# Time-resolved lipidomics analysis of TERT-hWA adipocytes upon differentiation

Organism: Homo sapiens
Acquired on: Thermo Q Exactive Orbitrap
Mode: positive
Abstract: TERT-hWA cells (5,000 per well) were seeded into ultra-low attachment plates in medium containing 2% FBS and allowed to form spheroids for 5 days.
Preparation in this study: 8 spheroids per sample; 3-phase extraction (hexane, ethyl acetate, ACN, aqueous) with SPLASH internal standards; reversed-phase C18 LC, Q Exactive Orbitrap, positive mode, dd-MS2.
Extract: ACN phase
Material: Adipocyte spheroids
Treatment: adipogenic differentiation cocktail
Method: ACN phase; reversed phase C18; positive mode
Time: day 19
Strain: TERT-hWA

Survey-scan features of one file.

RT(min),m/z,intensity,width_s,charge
31.55,290.953,6.0e4,34,-
31.55,545.894,5.7e4,37,-
31.55,421.889,5.1e4,32,-
31.60,306.944,1.4e5,389,-
31.60,616.816,9.6e4,265,-
31.60,402.358,5.9e4,26,-
31.64,279.180,7.0e4,492,-
31.64,407.280,5.4e4,16,-
31.64,369.298,5.3e4,24,-
31.69,412.854,1.7e5,1101,-
31.69,325.199,1.0e5,516,-
31.69,281.136,1.0e5,616,-
31.69,439.873,6.5e4,71,-
31.73,253.105,8.8e4,646,-
31.73,286.202,8.6e4,842,-
31.73,371.885,6.4e4,87,-
31.73,305.172,5.5e4,24,-
31.77,738.826,6.9e4,172,-
31.77,441.211,6.5e4,166,-
31.77,777.813,5.7e4,40,-
31.82,466.876,1.6e5,418,-
31.82,429.262,1.3e5,1005,-
31.82,343.173,9.8e4,715,-
31.82,684.804,8.0e4,233,-
31.82,283.175,6.4e4,90,-
31.82,816.843,5.7e4,34,-
31.86,327.179,1.2e5,717,-
31.86,286.908,1.1e5,270,-
31.86,317.305,9.5e4,688,-
31.86,338.232,9.5e4,534,-
31.86,672.527,6.3e4,74,-
31.86,774.274,5.8e4,108,-
31.86,387.136,5.8e4,32,-
31.86,418.244,5.6e4,53,-
31.86,279.194,4.9e4,19,-
31.91,439.383,1.6e5,1139,-
31.91,295.152,1.4e5,781,-
31.91,265.142,9.6e4,826,-
31.95,391.108,1.3e5,842,-
31.95,478.179,9.6e4,895,-
31.95,301.988,6.5e4,77,-
31.95,365.194,5.8e4,24,-
31.95,311.295,5.6e4,58,-
31.99,384.208,1.5e5,1080,-
31.99,480.841,1.4e5,1168,-
31.99,251.126,1.3e5,791,-
31.99,309.168,9.4e4,799,-
31.99,376.233,8.9e4,579,-
31.99,513.372,8.3e4,890,-
31.99,351.178,7.3e4,656,-
31.99,468.816,6.9e4,48,-
31.99,353.194,6.4e4,254,-
31.99,416.374,5.9e4,42,-
31.99,410.940,5.7e4,45,-
31.99,446.888,5.5e4,26,-
32.04,274.882,1.3e5,757,-
32.04,311.221,7.2e4,834,-
32.04,478.927,7.0e4,172,-
32.04,310.201,6.2e4,34,-
32.08,420.969,1.1e5,265,-
32.08,371.101,6.3e4,79,-
32.08,536.804,6.0e4,55,-
32.08,319.285,5.9e4,18,-
32.08,688.522,5.4e4,21,-
32.13,309.131,1.0e5,823,-
32.13,381.341,6.2e4,63,-
32.17,284.994,1.5e5,333,-
32.17,367.210,6.2e4,95,-
32.17,316.212,5.8e4,53,-
32.21,573.851,1.1e5,225,-
32.21,498.401,5.4e4,18,-
32.21,585.478,5.4e4,26,-
32.21,477.333,5.0e4,29,-
32.21,322.296,4.9e4,24,-
32.26,534.863,1.4e5,426,-
32.26,338.269,1.3e5,569,-
32.26,385.235,1.1e5,973,-
32.26,670.838,9.2e4,267,-
32.26,560.522,6.4e4,121,-
32.26,303.985,6.0e4,16,-
32.26,421.889,5.2e4,26,-
32.26,292.176,4.7e4,21,-
32.30,505.864,1.4e5,1171,-
32.30,381.189,9.8e4,590,-
32.30,385.154,9.0e4,984,-
32.30,339.178,6.7e4,151,-
32.30,344.035,5.7e4,37,-
32.30,353.230,5.7e4,121,-
32.30,524.396,5.3e4,18,-
32.30,405.264,4.9e4,26,-
32.35,369.189,1.2e5,826,-
32.35,271.153,1.1e5,906,-
32.35,750.794,8.9e4,225,-
32.35,752.792,6.4e4,42,-
32.35,407.279,5.8e4,40,-
32.35,267.232,5.8e4,48,-
32.35,291.157,5.6e4,58,-
32.35,563.822,4.7e4,21,-
32.35,281.100,4.5e4,29,-
32.39,352.983,1.0e5,717,-
32.39,293.136,8.4e4,722,-
32.39,464.294,7.6e4,505,-
32.43,269.075,6.4e4,93,-
32.48,349.060,1.6e5,978,-
32.48,571.462,1.2e5,733,-
32.48,367.173,9.9e4,677,-
32.48,601.472,5.1e4,50,-
32.52,262.051,1.5e5,352,-
32.52,641.839,1.0e5,280,-
32.52,709.826,8.0e4,177,-
32.52,388.255,7.4e4,1319,-
32.52,432.281,5.7e4,18,-
32.57,651.867,1.8e5,50,-
32.57,281.174,1.7e5,1018,-
32.57,694.833,1.6e5,29,-
32.57,311.256,1.4e5,1112,-
32.57,344.228,1.3e5,741,-
32.57,355.282,1.0e5,257,-
32.57,369.298,6.3e4,32,-
32.57,385.293,6.1e4,21,-
32.61,680.867,1.8e5,24,-
32.61,629.863,1.8e5,11,-
32.61,719.855,1.6e5,34,-
32.61,313.236,1.6e5,307,-
32.61,964.785,1.5e5,13,-
32.61,261.110,1.5e5,1048,-
32.61,1032.771,1.5e5,18,-
32.61,413.885,1.5e5,13,-
32.61,277.911,1.5e5,18,-
32.61,257.137,1.4e5,145,-
32.61,935.806,1.4e5,11,-
32.61,816.842,1.4e5,13,-
32.61,284.332,1.3e5,16,-
32.61,488.956,1.3e5,212,-
32.61,261.131,1.2e5,18,-
32.61,748.855,1.1e5,16,-
32.61,787.841,1.1e5,21,-
32.61,830.809,1.1e5,11,-
32.61,898.796,1.1e5,13,-
32.61,762.821,1.1e5,24,-
32.61,443.335,1.1e5,296,-
32.61,270.978,1.1e5,11,-
32.61,345.898,1.0e5,13,-
32.61,1100.759,1.0e5,8,-
32.61,884.829,9.3e4,11,-
32.61,315.179,9.0e4,903,-
32.61,549.861,7.2e4,13,-
32.61,1168.747,7.2e4,13,-
32.61,481.873,7.2e4,19,-
32.61,966.785,6.4e4,13,-
32.61,487.361,6.1e4,13,-
32.65,744.845,1.8e5,13,2
32.65,846.827,1.7e5,13,2
32.65,807.823,1.6e5,13,1
32.65,705.842,1.5e5,11,-
32.65,773.829,1.4e5,13,-
32.65,977.790,1.4e5,11,-
32.65,642.864,1.3e5,8,-
32.65,990.789,1.2e5,13,1
32.65,1009.811,1.1e5,8,-
32.65,259.153,1.1e5,370,-
32.65,1058.776,9.6e4,13,-
32.65,676.858,9.2e4,11,-
32.65,536.879,7.1e4,11,-
32.65,399.179,6.6e4,13,-
32.65,910.305,5.1e4,13,-
32.70,854.814,1.7e5,13,1
32.70,875.810,1.4e5,13,1
32.70,841.816,1.4e5,13,-
32.70,276.192,1.3e5,11,-
32.70,922.801,1.2e5,13,-
32.70,980.769,1.1e5,13,-
32.70,358.251,9.8e4,13,-
32.70,346.010,9.6e4,11,-
32.70,982.803,9.5e4,13,-
32.70,1113.765,9.3e4,11,-
32.70,943.797,9.1e4,13,-
32.70,1050.791,8.0e4,11,-
32.70,1045.778,7.1e4,11,-
32.70,815.810,6.4e4,11,-
32.70,1079.771,5.8e4,11,-
32.74,849.805,5.4e4,11,1
32.74,781.817,5.3e4,11,-
32.74,747.824,4.1e4,11,-
32.74,327.121,2.9e4,13,-
32.83,314.098,4.6e4,16,-
32.83,714.821,4.2e4,13,-
32.83,252.160,4.0e4,32,-
32.83,782.809,3.9e4,11,-
32.88,306.895,9.4e4,24,-
32.88,442.871,8.9e4,19,-
32.88,510.858,7.5e4,19,-
32.88,374.883,7.4e4,19,-
32.88,578.846,6.2e4,16,-
32.88,646.833,5.5e4,13,-
32.88,444.866,3.4e4,16,-
32.88,308.891,3.4e4,19,-
32.88,266.102,2.8e4,30,-
32.88,512.854,2.7e4,16,-
32.88,724.796,2.1e4,19,-
